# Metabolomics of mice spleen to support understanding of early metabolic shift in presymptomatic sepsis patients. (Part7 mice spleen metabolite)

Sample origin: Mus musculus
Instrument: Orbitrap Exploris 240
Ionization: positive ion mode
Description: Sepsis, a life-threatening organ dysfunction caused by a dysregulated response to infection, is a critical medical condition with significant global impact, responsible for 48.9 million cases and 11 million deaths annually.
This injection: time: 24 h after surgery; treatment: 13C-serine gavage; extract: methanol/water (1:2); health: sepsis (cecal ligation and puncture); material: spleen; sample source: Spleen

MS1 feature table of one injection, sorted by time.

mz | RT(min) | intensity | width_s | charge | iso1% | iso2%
707.737 | 6.15 | 5.3e5 | 3 | 3 | 156 | -
419.243 | 6.15 | 3.8e5 | 4 | - | - | -
502.323 | 6.15 | 3.7e5 | 7 | - | - | -
288.192 | 6.15 | 3.6e5 | 5 | - | - | -
701.388 | 6.15 | 2.8e5 | 3 | - | - | -
773.761 | 6.17 | 3.0e6 | 3 | 3 | 132 | -
580.823 | 6.17 | 2.9e6 | 3 | - | - | -
387.272 | 6.17 | 2.9e6 | 3 | 1 | 19 | -
230.158 | 6.17 | 2.4e6 | 13 | - | - | -
580.573 | 6.17 | 1.7e6 | 3 | 2 | 96 | -
461.334 | 6.17 | 1.6e6 | 3 | 1 | 24 | -
253.152 | 6.17 | 1.4e6 | 6 | 1 | 17 | -
357.729 | 6.17 | 1.4e6 | 3 | - | - | -
373.245 | 6.17 | 1.2e6 | 3 | - | - | -
581.324 | 6.17 | 1.0e6 | 3 | - | - | -
227.079 | 6.17 | 9.9e5 | 3 | - | - | -
331.198 | 6.17 | 8.8e5 | 3 | - | - | -
368.229 | 6.17 | 8.4e5 | 3 | - | - | -
307.709 | 6.17 | 7.8e5 | 3 | - | - | -
474.743 | 6.17 | 7.6e5 | 3 | 2 | 57 | -
717.074 | 6.17 | 7.5e5 | 3 | - | - | -
72.081 | 6.17 | 7.3e5 | 3 | - | - | -
130.086 | 6.17 | 7.0e5 | 4 | - | - | -
459.318 | 6.17 | 6.2e5 | 3 | - | - | -
483.315 | 6.17 | 5.3e5 | 2 | - | - | -
566.317 | 6.18 | 3.2e6 | 3 | 2 | 90 | -
324.155 | 6.18 | 1.5e6 | 3 | - | - | -
421.285 | 6.18 | 1.2e6 | 3 | 2 | 47 | -
567.069 | 6.18 | 1.1e6 | 3 | - | - | -
528.245 | 6.18 | 8.6e5 | 3 | 2 | 65 | -
269.147 | 6.18 | 8.6e5 | 3 | - | - | -
693.395 | 6.18 | 8.5e5 | 3 | - | - | -
477.328 | 6.18 | 8.3e5 | 2 | - | - | -
759.427 | 6.18 | 8.1e5 | 3 | 3 | 122 | -
393.248 | 6.18 | 7.9e5 | 2 | - | - | -
671.351 | 6.18 | 7.4e5 | 3 | - | - | -
415.711 | 6.18 | 7.4e5 | 3 | - | - | -
408.722 | 6.18 | 6.6e5 | 3 | - | - | -
507.267 | 6.18 | 5.8e5 | 3 | - | - | -
336.179 | 6.18 | 5.6e5 | 3 | - | - | -
312.153 | 6.18 | 4.4e5 | 7 | - | - | -
778.434 | 6.18 | 3.9e5 | 3 | 3 | 100 | -
773.060 | 6.18 | 3.8e5 | 3 | - | - | -
426.235 | 6.19 | 2.2e6 | 3 | 2 | 44 | -
497.739 | 6.19 | 2.1e6 | 7 | 2 | 50 | -
192.069 | 6.19 | 2.0e6 | 3 | - | - | -
144.065 | 6.19 | 1.4e6 | 3 | - | - | -
570.072 | 6.19 | 1.3e6 | 3 | - | - | -
648.025 | 6.19 | 1.2e6 | 3 | 3 | 97 | -
358.198 | 6.19 | 1.0e6 | 3 | - | - | -
117.055 | 6.19 | 9.3e5 | 4 | - | - | -
174.058 | 6.19 | 9.2e5 | 3 | - | - | -
392.714 | 6.19 | 9.1e5 | 4 | 2 | 42 | -
906.496 | 6.19 | 8.8e5 | 3 | 3 | 118 | -
680.373 | 6.19 | 6.7e5 | 3 | - | - | -
471.274 | 6.19 | 6.2e5 | 3 | - | - | -
468.269 | 6.19 | 5.5e5 | 2 | - | - | -
150.058 | 6.19 | 5.4e5 | 5 | - | - | -
104.053 | 6.19 | 4.6e5 | 3 | - | - | -
680.124 | 6.19 | 4.5e5 | 3 | - | - | -
209.138 | 6.19 | 4.5e5 | 4 | - | - | -
497.296 | 6.19 | 4.4e5 | 4 | - | - | -
393.717 | 6.19 | 4.0e5 | 3 | - | - | -
338.171 | 6.19 | 3.9e5 | 5 | - | - | -
577.337 | 6.19 | 3.3e5 | 3 | - | - | -
456.743 | 6.19 | 3.1e5 | 3 | - | - | -
259.105 | 6.20 | 2.2e6 | 3 | - | - | -
473.240 | 6.20 | 1.7e6 | 3 | - | - | -
374.721 | 6.20 | 1.6e6 | 3 | 2 | 45 | -
649.345 | 6.20 | 1.3e6 | 3 | 3 | 138 | -
249.123 | 6.20 | 9.6e5 | 3 | - | - | -
120.081 | 6.20 | 8.4e5 | 3 | - | - | -
185.128 | 6.20 | 8.1e5 | 3 | - | - | -
529.287 | 6.20 | 6.5e5 | 3 | - | - | -
496.289 | 6.20 | 5.6e5 | 3 | - | - | -
260.160 | 6.20 | 5.4e5 | 2 | - | - | -
444.318 | 6.20 | 5.1e5 | 3 | - | - | -
74.060 | 6.20 | 4.9e5 | 4 | - | - | -
430.302 | 6.20 | 4.6e5 | 3 | - | - | -
401.203 | 6.21 | 1.5e6 | 3 | - | - | -
402.235 | 6.21 | 1.4e6 | 3 | - | - | -
243.134 | 6.21 | 1.4e6 | 3 | - | - | -
431.706 | 6.21 | 1.2e6 | 3 | - | - | -
316.127 | 6.21 | 1.2e6 | 3 | - | - | -
450.234 | 6.21 | 1.1e6 | 3 | - | - | -
261.144 | 6.21 | 1.0e6 | 3 | - | - | -
704.822 | 6.21 | 8.3e5 | 3 | - | - | -
168.100 | 6.21 | 6.7e5 | 3 | - | - | -
544.298 | 6.21 | 6.0e5 | 3 | - | - | -
603.783 | 6.21 | 5.6e5 | 3 | - | - | -
326.169 | 6.21 | 5.6e5 | 4 | - | - | -
427.256 | 6.21 | 4.1e5 | 3 | - | - | -
818.109 | 6.21 | 4.1e5 | 3 | - | - | -
488.584 | 6.21 | 4.0e5 | 3 | - | - | -
432.224 | 6.21 | 3.0e5 | 3 | - | - | -
534.290 | 6.22 | 3.2e6 | 3 | 3 | 90 | -
379.877 | 6.22 | 3.1e6 | 3 | 3 | 56 | -
265.122 | 6.22 | 2.6e6 | 3 | - | - | -
501.972 | 6.22 | 1.8e6 | 3 | 3 | 85 | -
599.390 | 6.22 | 1.7e6 | 3 | 1 | 33 | -
472.324 | 6.22 | 9.9e5 | 4 | - | - | -
580.303 | 6.22 | 9.4e5 | 3 | 2 | 58 | -
749.383 | 6.22 | 8.9e5 | 3 | - | - | -
596.271 | 6.22 | 7.8e5 | 3 | - | - | -
394.197 | 6.22 | 7.4e5 | 3 | - | - | -
752.454 | 6.22 | 7.0e5 | 3 | 2 | 113 | -
143.082 | 6.22 | 6.2e5 | 3 | - | - | -
318.166 | 6.22 | 5.2e5 | 3 | - | - | -
387.297 | 6.22 | 5.0e5 | 3 | - | - | -
300.700 | 6.22 | 4.9e5 | 3 | - | - | -
720.791 | 6.22 | 3.6e5 | 3 | 2 | 84 | -
613.835 | 6.22 | 3.4e5 | 3 | - | - | -
694.373 | 6.22 | 3.0e5 | 4 | - | - | -
233.150 | 6.23 | 2.7e6 | 3 | - | - | -
561.788 | 6.23 | 1.6e6 | 2 | 2 | 60 | -
304.187 | 6.23 | 1.0e6 | 4 | - | - | -
308.197 | 6.23 | 8.5e5 | 3 | - | - | -
389.239 | 6.23 | 7.0e5 | 3 | - | - | -
669.806 | 6.23 | 5.0e5 | 3 | - | - | -
215.139 | 6.23 | 4.2e5 | 5 | - | - | -
685.273 | 6.23 | 4.1e5 | 3 | - | - | -
572.564 | 6.23 | 3.9e5 | 3 | - | - | -
176.071 | 6.23 | 2.9e5 | 3 | - | - | -
500.356 | 6.24 | 1.8e6 | 3 | 1 | 23 | -
763.417 | 6.24 | 1.1e6 | 3 | - | - | -
507.724 | 6.24 | 9.2e5 | 3 | 2 | 51 | -
463.724 | 6.24 | 8.2e5 | 3 | 2 | 51 | -
333.156 | 6.24 | 7.9e5 | 3 | - | - | -
572.813 | 6.24 | 7.1e5 | 4 | - | - | -
340.151 | 6.24 | 6.3e5 | 3 | - | - | -
763.750 | 6.24 | 6.2e5 | 3 | - | - | -
792.405 | 6.24 | 5.8e5 | 3 | 1 | 52 | -
725.665 | 6.24 | 5.7e5 | 3 | - | - | -
250.681 | 6.24 | 4.5e5 | 3 | - | - | -
201.123 | 6.24 | 3.9e5 | 6 | - | - | -
147.076 | 6.24 | 3.8e5 | 3 | - | - | -
721.909 | 6.24 | 3.0e5 | 5 | - | - | -
553.823 | 6.25 | 2.4e6 | 3 | - | - | -
553.572 | 6.25 | 2.3e6 | 3 | 2 | 77 | -
485.772 | 6.25 | 1.6e6 | 3 | 2 | 52 | -
625.788 | 6.25 | 1.2e6 | 3 | 2 | 52 | -
314.208 | 6.25 | 1.1e6 | 3 | - | - | -
332.218 | 6.25 | 9.7e5 | 3 | - | - | -
641.756 | 6.25 | 7.8e5 | 3 | 2 | 68 | -
554.324 | 6.25 | 7.7e5 | 3 | - | - | -
745.087 | 6.25 | 7.2e5 | 3 | - | - | -
391.198 | 6.25 | 6.6e5 | 3 | - | - | -
745.756 | 6.25 | 6.4e5 | 3 | - | - | -
607.331 | 6.25 | 4.6e5 | 3 | - | - | -
725.914 | 6.25 | 3.9e5 | 3 | - | - | -
365.180 | 6.25 | 3.8e5 | 3 | - | - | -
354.200 | 6.25 | 3.3e5 | 3 | - | - | -
739.765 | 6.25 | 3.1e5 | 3 | - | - | -
543.306 | 6.25 | 2.9e5 | 3 | - | - | -
261.127 | 6.27 | 1.6e6 | 3 | - | - | -
296.158 | 6.27 | 1.6e6 | 7 | - | - | -
185.128 | 6.27 | 1.4e6 | 3 | - | - | -
239.137 | 6.27 | 9.8e5 | 3 | - | - | -
525.555 | 6.27 | 9.4e5 | 3 | - | - | -
650.363 | 6.27 | 8.4e5 | 3 | 3 | 106 | -
343.198 | 6.27 | 8.3e5 | 5 | - | - | -
525.304 | 6.27 | 6.3e5 | 3 | - | - | -
541.804 | 6.27 | 6.0e5 | 3 | - | - | -
593.339 | 6.27 | 5.8e5 | 4 | 2 | 61 | -
707.399 | 6.27 | 5.6e5 | 3 | 3 | 118 | -
371.229 | 6.27 | 4.3e5 | 3 | - | - | -
484.259 | 6.28 | 3.1e6 | 3 | 2 | 91 | -
762.095 | 6.28 | 3.0e6 | 3 | 3 | 136 | -
492.779 | 6.28 | 2.7e6 | 3 | 2 | 56 | -
408.685 | 6.28 | 2.4e6 | 3 | - | - | -
761.438 | 6.28 | 2.2e6 | 3 | 3 | 135 | -
538.962 | 6.28 | 2.2e6 | 3 | 3 | 73 | -
523.293 | 6.28 | 2.0e6 | 3 | 2 | 66 | -
470.782 | 6.28 | 1.5e6 | 3 | 2 | 49 | -
804.442 | 6.28 | 1.2e6 | 3 | - | - | -
807.940 | 6.28 | 1.2e6 | 3 | 2 | 86 | -
729.080 | 6.28 | 1.1e6 | 3 | 3 | 130 | -
571.582 | 6.28 | 9.3e5 | 3 | - | - | -
704.742 | 6.28 | 7.1e5 | 3 | 3 | 145 | -
460.313 | 6.28 | 7.1e5 | 3 | - | - | -
571.823 | 6.28 | 6.6e5 | 3 | 2 | 115 | -
527.283 | 6.28 | 6.3e5 | 3 | - | - | -
632.080 | 6.28 | 5.3e5 | 3 | - | - | -
447.229 | 6.28 | 4.7e5 | 3 | - | - | -
209.138 | 6.28 | 4.4e5 | 3 | - | - | -
401.239 | 6.28 | 4.2e5 | 3 | - | - | -
457.261 | 6.28 | 4.0e5 | 3 | - | - | -
842.437 | 6.28 | 3.9e5 | 3 | - | - | -
754.097 | 6.28 | 3.5e5 | 3 | - | - | -
465.234 | 6.28 | 2.9e5 | 10 | - | - | -
643.301 | 6.29 | 2.6e6 | 3 | 2 | 61 | -
246.170 | 6.29 | 2.3e6 | 3 | - | - | -
555.314 | 6.29 | 2.0e6 | 3 | 2 | 54 | -
498.293 | 6.29 | 1.5e6 | 3 | - | - | -
70.257 | 6.29 | 1.3e6 | 3 | - | - | -
438.714 | 6.29 | 1.1e6 | 3 | - | - | -
297.143 | 6.29 | 9.3e5 | 3 | - | - | -
568.316 | 6.29 | 9.0e5 | 2 | - | - | -
573.817 | 6.29 | 8.8e5 | 3 | 2 | 69 | -
779.874 | 6.29 | 8.5e5 | 3 | - | - | -
